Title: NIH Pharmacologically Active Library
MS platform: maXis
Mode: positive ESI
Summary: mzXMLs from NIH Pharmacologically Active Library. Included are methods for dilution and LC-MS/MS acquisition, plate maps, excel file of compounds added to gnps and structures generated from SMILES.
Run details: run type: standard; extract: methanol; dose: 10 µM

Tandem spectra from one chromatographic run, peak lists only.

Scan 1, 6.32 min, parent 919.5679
```text
790.9908 401
789.9934 999
677.9802 681
453.9398 291
433.9377 431
348.9729 235
341.9373 244
328.9635 247
321.9293 318
250.9212 270
```

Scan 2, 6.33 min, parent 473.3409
```text
473.3445 999
470.8285 95
315.1909 102
267.1020 93
258.9196 112
238.0506 100
206.1174 100
201.0031 105
130.0625 119
119.0887 95
```

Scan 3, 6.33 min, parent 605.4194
```text
605.4211 999
598.1890 98
539.3720 101
538.4156 101
485.4558 94
363.1198 94
331.2310 87
266.7281 129
217.1189 96
183.7805 103
```

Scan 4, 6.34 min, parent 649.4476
```text
569.2047 795
537.3984 833
505.7887 981
433.9841 944
404.1915 759
390.1739 907
313.1659 851
292.2258 999
226.9499 962
221.0074 777
```

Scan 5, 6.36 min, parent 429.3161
```text
429.3159 999
408.2552 232
312.3000 232
309.9759 236
234.9852 227
220.1472 204
214.0708 236
205.1669 204
202.1023 295
167.0049 259
```

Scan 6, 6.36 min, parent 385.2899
```text
385.2911 999
311.2955 153
298.1004 104
234.9966 99
217.1071 101
188.9265 101
153.8976 113
145.9702 131
117.1117 131
116.1015 96
```

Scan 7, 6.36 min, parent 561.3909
```text
561.3937 999
541.7089 73
406.3683 67
280.9488 72
264.9400 66
262.9094 78
246.9613 72
235.1941 86
211.9386 64
144.0743 88
```

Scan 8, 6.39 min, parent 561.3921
```text
561.3994 999
520.3593 198
379.3130 207
284.1572 198
283.1683 212
255.9401 245
247.2084 189
242.9149 269
204.8790 193
120.0833 193
```

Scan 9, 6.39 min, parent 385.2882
```text
368.3496 711
329.0394 778
287.1747 728
244.2071 694
222.9289 796
190.1046 999
179.0729 694
143.0512 762
128.1109 965
123.1165 745
```

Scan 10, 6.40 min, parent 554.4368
```text
554.4387 129
551.3506 109
366.3436 123
341.3200 270
340.3200 999
284.2645 174
283.2595 694
123.1173 261
115.0384 144
102.0901 254
```

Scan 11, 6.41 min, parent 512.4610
```text
368.3416 376
367.0328 197
311.2888 460
212.8958 160
170.0641 190
143.1297 197
143.0164 999
142.8750 190
139.1056 230
133.0293 215
```

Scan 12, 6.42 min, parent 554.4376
```text
380.3483 211
366.3342 218
341.3210 314
340.3160 999
284.2599 283
283.2604 992
152.1566 181
123.1140 293
102.0890 457
102.0758 194
```
